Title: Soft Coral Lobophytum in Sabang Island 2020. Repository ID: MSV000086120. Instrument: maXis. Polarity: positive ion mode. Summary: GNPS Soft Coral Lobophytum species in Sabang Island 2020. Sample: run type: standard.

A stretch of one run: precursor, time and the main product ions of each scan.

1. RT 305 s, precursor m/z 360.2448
107.0549: 18%;
119.0572: 15%;
133.0752: 20%;
145.0769: 14%;
147.0930: 16%;
159.0928: 22%;
173.1104: 20%;
187.1283: 18%;
199.1286: 17%;
255.1963: 22%;
301.2068: 15%;
318.2321: 100%;
319.2330: 15%;
360.2454: 74%

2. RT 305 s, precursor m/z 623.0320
331.9436: 8%;
341.1990: 4%;
351.9506: 5%;
393.9637: 14%;
413.9715: 10%;
415.9666: 9%;
455.9827: 11%;
457.9785: 4%;
475.9913: 15%;
477.9857: 24%;
540.0046: 74%;
541.0073: 9%;
558.0163: 24%;
623.0311: 100%

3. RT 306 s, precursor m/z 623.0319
289.9313: 5%;
331.9448: 8%;
351.9511: 7%;
393.9632: 17%;
413.9711: 10%;
415.9651: 8%;
455.9834: 15%;
457.9812: 4%;
475.9896: 16%;
477.9860: 32%;
540.0042: 77%;
541.0070: 10%;
558.0154: 26%;
623.0315: 100%

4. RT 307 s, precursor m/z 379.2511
107.0560: 52%;
133.0742: 43%;
135.0900: 36%;
145.0769: 36%;
147.0929: 67%;
157.0782: 35%;
159.0943: 38%;
193.1026: 35%;
199.1289: 54%;
255.1965: 100%;
283.1930: 37%;
301.2051: 83%;
339.1835: 34%;
341.1992: 65%

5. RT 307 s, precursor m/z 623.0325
289.9304: 6%;
291.9272: 4%;
331.9460: 10%;
351.9516: 5%;
393.9636: 18%;
413.9731: 10%;
415.9659: 8%;
455.9836: 16%;
475.9909: 16%;
477.9858: 31%;
540.0038: 82%;
541.0059: 9%;
558.0150: 25%;
623.0320: 100%

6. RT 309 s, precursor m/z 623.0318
289.9307: 6%;
331.9442: 9%;
351.9514: 6%;
393.9645: 14%;
413.9697: 11%;
415.9669: 11%;
455.9824: 14%;
457.9786: 5%;
475.9893: 16%;
477.9861: 30%;
540.0043: 76%;
541.0071: 11%;
558.0147: 27%;
623.0322: 100%

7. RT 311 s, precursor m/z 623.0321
289.9306: 5%;
331.9439: 8%;
351.9518: 8%;
393.9635: 17%;
413.9708: 10%;
415.9670: 9%;
455.9828: 14%;
457.9782: 5%;
475.9901: 17%;
477.9850: 31%;
540.0045: 81%;
541.0054: 9%;
558.0154: 24%;
623.0316: 100%

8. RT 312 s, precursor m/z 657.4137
337.1803: 2%;
339.1844: 19%;
340.1871: 5%;
341.1994: 100%;
342.2003: 20%;
343.2122: 7%;
355.1844: 2%;
355.2136: 3%;
357.1851: 2%

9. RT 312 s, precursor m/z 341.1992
107.0544: 1%;
159.0919: 2%;
177.1423: 2%;
179.0875: 1%;
201.1111: 1%;
202.0886: 1%;
214.9022: 1%;
224.9242: 1%;
255.2143: 1%;
285.2042: 1%;
295.1865: 1%;
313.2038: 1%;
339.1826: 15%;
341.1995: 100%

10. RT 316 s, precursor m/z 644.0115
177.0665: 3%;
179.0453: 3%;
197.0571: 3%;
325.2061: 3%;
326.2011: 5%;
327.1848: 5%;
327.2206: 13%;
339.1823: 7%;
341.2000: 100%;
342.2062: 30%;
343.2006: 4%;
343.2440: 2%;
394.8181: 3%;
644.0106: 18%

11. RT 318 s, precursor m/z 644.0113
181.1001: 5%;
265.2628: 7%;
318.8621: 5%;
323.1316: 6%;
325.2023: 12%;
327.1302: 6%;
327.2161: 19%;
328.2226: 9%;
339.1863: 21%;
341.1987: 100%;
342.2006: 35%;
343.2047: 5%;
436.8293: 6%;
644.0157: 49%

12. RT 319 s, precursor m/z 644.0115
306.8596: 3%;
325.1567: 4%;
325.2078: 9%;
327.2102: 9%;
339.1815: 9%;
340.1926: 4%;
341.1998: 100%;
342.2034: 19%;
343.2096: 6%;
355.1750: 3%;
502.4951: 4%;
518.5028: 3%;
521.5093: 3%;
644.0095: 32%
